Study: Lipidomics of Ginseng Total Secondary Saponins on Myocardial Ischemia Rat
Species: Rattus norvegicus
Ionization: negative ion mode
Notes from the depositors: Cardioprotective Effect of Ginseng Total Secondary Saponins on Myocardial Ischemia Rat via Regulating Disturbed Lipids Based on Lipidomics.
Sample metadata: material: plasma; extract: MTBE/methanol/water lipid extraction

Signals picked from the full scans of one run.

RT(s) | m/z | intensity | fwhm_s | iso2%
780 | 856.002 | 2.2e3 | 5 | -
780 | 855.271 | 2.1e3 | 6 | -
780 | 713.452 | 2.1e3 | 18 | -
780 | 855.297 | 2.0e3 | 8 | -
781 | 429.311 | 6.3e3 | 7 | -
781 | 894.674 | 5.5e3 | 4 | -
781 | 855.426 | 2.3e3 | 5 | -
781 | 913.601 | 2.2e3 | 6 | -
781 | 849.632 | 1.7e3 | 8 | -
782 | 610.542 | 7.8e3 | 4 | -
782 | 939.623 | 7.2e3 | 6 | -
782 | 875.614 | 4.4e3 | 4 | -
782 | 764.561 | 4.3e3 | 4 | -
782 | 944.678 | 3.6e3 | 6 | -
783 | 800.626 | 6.8e3 | 5 | -
783 | 881.676 | 6.2e3 | 4 | -
783 | 868.622 | 2.2e3 | 10 | -
783 | 850.585 | 1.8e3 | 10 | -
783 | 874.610 | 1.7e3 | 5 | -
784 | 851.564 | 5.8e3 | 28 | -
784 | 737.558 | 5.4e3 | 8 | -
784 | 805.646 | 5.1e3 | 4 | -
784 | 888.594 | 2.6e3 | 4 | -
784 | 854.633 | 1.6e3 | 7 | -
785 | 828.576 | 5.9e3 | 10 | -
785 | 922.580 | 5.8e3 | 14 | -
785 | 971.664 | 3.4e3 | 4 | -
785 | 871.581 | 2.9e3 | 13 | -
785 | 791.601 | 2.4e3 | 6 | -
785 | 881.612 | 2.0e3 | 13 | -
785 | 862.551 | 1.7e3 | 11 | -
786 | 780.580 | 7.2e3 | 4 | -
786 | 896.639 | 7.2e3 | 5 | -
786 | 872.579 | 6.1e3 | 9 | -
786 | 940.647 | 5.2e3 | 14 | -
786 | 816.613 | 4.8e3 | 6 | -
786 | 792.533 | 4.2e3 | 12 | -
786 | 844.562 | 3.6e3 | 13 | -
786 | 888.551 | 2.7e3 | 6 | -
786 | 866.661 | 2.2e3 | 5 | -
786 | 842.574 | 1.8e3 | 9 | -
786 | 880.595 | 1.7e3 | 5 | -
787 | 849.671 | 7.1e3 | 5 | -
787 | 914.609 | 2.9e3 | 5 | -
787 | 878.650 | 2.8e3 | 4 | -
787 | 860.598 | 2.3e3 | 8 | -
787 | 766.577 | 1.6e3 | 9 | -
787 | 912.550 | 1.2e3 | 6 | -
788 | 627.409 | 6.1e3 | 16 | -
788 | 936.632 | 5.6e3 | 5 | -
788 | 842.674 | 5.2e3 | 5 | -
788 | 848.579 | 4.5e3 | 3 | -
788 | 843.697 | 2.4e3 | 8 | -
788 | 844.612 | 2.2e3 | 5 | -
788 | 876.602 | 2.0e3 | 11 | -
788 | 822.559 | 1.5e3 | 10 | -
788 | 839.599 | 1.3e3 | 7 | -
788 | 843.531 | 1.2e3 | 7 | -
789 | 898.655 | 8.0e3 | 5 | -
789 | 747.567 | 7.8e3 | 21 | -
789 | 882.672 | 6.1e3 | 5 | -
789 | 928.641 | 4.2e3 | 3 | -
789 | 937.662 | 3.1e3 | 4 | -
789 | 656.584 | 2.5e3 | 4 | -
789 | 887.554 | 2.5e3 | 18 | -
790 | 870.549 | 7.4e3 | 13 | -
790 | 979.637 | 6.2e3 | 5 | -
790 | 783.640 | 6.1e3 | 7 | -
790 | 927.622 | 6.1e3 | 5 | -
790 | 421.835 | 4.1e3 | 5 | -
790 | 894.549 | 3.3e3 | 14 | -
790 | 873.583 | 2.3e3 | 8 | -
790 | 793.536 | 1.9e3 | 13 | -
790 | 713.457 | 1.6e3 | 4 | -
790 | 868.562 | 1.5e3 | 8 | -
791 | 826.679 | 6.7e3 | 7 | -
791 | 863.553 | 3.2e3 | 9 | -
791 | 593.355 | 3.0e3 | 11 | -
791 | 950.676 | 2.9e3 | 20 | -
791 | 841.570 | 2.8e3 | 4 | -
791 | 568.362 | 2.3e3 | 14 | -
791 | 966.663 | 2.3e3 | 10 | -
791 | 819.550 | 2.2e3 | 12 | -
791 | 816.531 | 1.8e3 | 10 | -
793 | 829.558 | 7.6e3 | 18 | -
793 | 800.663 | 4.5e3 | 7 | -
793 | 678.500 | 2.3e3 | 11 | -
793 | 837.537 | 1.3e3 | 8 | -
795 | 926.641 | 2.9e3 | 10 | -
796 | 428.848 | 4.2e3 | 8 | -
796 | 857.195 | 4.2e3 | 9 | -
796 | 857.082 | 3.4e3 | 7 | -
796 | 858.957 | 3.3e3 | 8 | -
796 | 858.994 | 3.0e3 | 8 | -
796 | 717.478 | 2.6e3 | 15 | -
796 | 856.694 | 2.2e3 | 9 | -
797 | 762.514 | 6.8e3 | 4 | -
797 | 858.574 | 6.1e3 | 8 | -
797 | 857.920 | 5.5e3 | 4 | -
797 | 857.940 | 5.1e3 | 6 | -
797 | 858.503 | 5.0e3 | 6 | -
797 | 857.324 | 4.8e3 | 7 | 34
797 | 858.524 | 4.8e3 | 8 | -
797 | 857.337 | 4.3e3 | 7 | -
797 | 725.510 | 4.2e3 | 10 | -
797 | 858.073 | 4.1e3 | 8 | -
797 | 858.111 | 3.8e3 | 8 | -
797 | 858.239 | 3.7e3 | 8 | -
797 | 858.088 | 3.7e3 | 8 | -
797 | 858.040 | 3.6e3 | 6 | -
797 | 858.971 | 3.1e3 | 4 | -
797 | 858.354 | 3.1e3 | 8 | -
797 | 858.912 | 3.1e3 | 5 | -
797 | 858.143 | 3.0e3 | 8 | -
797 | 856.795 | 3.0e3 | 4 | -
797 | 858.878 | 3.0e3 | 9 | -
797 | 857.272 | 2.9e3 | 8 | -
797 | 858.265 | 2.8e3 | 5 | -
797 | 857.149 | 2.8e3 | 8 | -
797 | 858.939 | 2.8e3 | 4 | -
797 | 858.310 | 2.8e3 | 8 | -
797 | 857.244 | 2.6e3 | 6 | -
797 | 856.837 | 2.5e3 | 8 | -
797 | 857.098 | 2.4e3 | 10 | -
797 | 857.116 | 2.1e3 | 9 | -
797 | 859.035 | 1.8e3 | 7 | -
798 | 858.806 | 5.7e3 | 6 | -
798 | 858.797 | 5.7e3 | 7 | -
798 | 857.395 | 5.6e3 | 7 | -
798 | 857.407 | 5.4e3 | 8 | -
798 | 857.965 | 5.4e3 | 8 | -
798 | 857.927 | 5.3e3 | 6 | -
798 | 857.991 | 5.0e3 | 6 | -
798 | 857.379 | 4.7e3 | 9 | -
798 | 857.225 | 4.6e3 | 7 | -
798 | 863.686 | 4.2e3 | 8 | -
798 | 462.831 | 3.9e3 | 9 | -
798 | 858.272 | 3.7e3 | 7 | -
798 | 858.030 | 3.6e3 | 6 | -
798 | 858.255 | 3.5e3 | 7 | -
798 | 857.209 | 3.5e3 | 7 | -
798 | 415.836 | 3.5e3 | 5 | -
798 | 858.098 | 3.4e3 | 5 | -
798 | 857.978 | 3.4e3 | 7 | -
798 | 858.390 | 3.2e3 | 5 | -
798 | 858.120 | 3.0e3 | 5 | -
798 | 858.396 | 2.5e3 | 6 | -
798 | 857.013 | 2.4e3 | 7 | -
798 | 925.608 | 2.3e3 | 8 | -
798 | 859.402 | 1.7e3 | 7 | -
799 | 901.703 | 5.4e3 | 9 | -
799 | 858.052 | 4.7e3 | 6 | -
799 | 858.477 | 4.4e3 | 3 | -
799 | 857.951 | 4.3e3 | 7 | -
799 | 858.018 | 4.1e3 | 7 | -
799 | 857.308 | 3.8e3 | 6 | 44
799 | 915.617 | 3.6e3 | 7 | -
799 | 857.286 | 3.3e3 | 13 | -
799 | 858.326 | 3.0e3 | 7 | -
799 | 857.258 | 2.9e3 | 6 | -
800 | 925.637 | 5.6e3 | 9 | -
800 | 870.671 | 4.3e3 | 4 | -
800 | 858.850 | 3.8e3 | 5 | -
800 | 858.376 | 3.2e3 | 6 | -
801 | 928.671 | 6.9e3 | 4 | -
802 | 638.574 | 6.7e3 | 4 | -
803 | 896.644 | 7.7e3 | 4 | -
803 | 769.623 | 6.4e3 | 5 | -
803 | 680.576 | 5.7e3 | 5 | -
803 | 922.661 | 5.6e3 | 5 | -
803 | 942.658 | 4.9e3 | 5 | -
803 | 644.599 | 4.7e3 | 5 | -
803 | 889.617 | 4.7e3 | 7 | -
803 | 922.580 | 3.7e3 | 17 | -
804 | 871.661 | 5.9e3 | 6 | -
804 | 782.608 | 4.6e3 | 5 | -
804 | 879.596 | 3.4e3 | 15 | -
804 | 748.570 | 2.4e3 | 5 | -
804 | 713.425 | 1.4e3 | 9 | -
805 | 927.682 | 7.2e3 | 3 | -
805 | 601.394 | 4.7e3 | 19 | -
805 | 874.593 | 4.6e3 | 3 | -
805 | 849.667 | 3.7e3 | 4 | -
805 | 876.686 | 2.8e3 | 4 | -
805 | 778.561 | 2.5e3 | 14 | -
805 | 899.582 | 2.2e3 | 6 | -
805 | 829.580 | 2.1e3 | 11 | -
806 | 888.683 | 3.9e3 | 7 | -
807 | 861.662 | 7.2e3 | 10 | -
807 | 791.491 | 5.7e3 | 19 | -
807 | 875.598 | 4.3e3 | 24 | -
807 | 846.047 | 1.8e3 | 6 | -
807 | 845.311 | 1.8e3 | 4 | -
807 | 847.386 | 1.4e3 | 7 | -
808 | 844.689 | 7.4e3 | 4 | -
808 | 845.426 | 3.3e3 | 5 | -
808 | 846.795 | 3.1e3 | 6 | -
808 | 904.575 | 3.1e3 | 28 | -
808 | 845.920 | 2.8e3 | 4 | -
808 | 856.662 | 2.7e3 | 20 | -
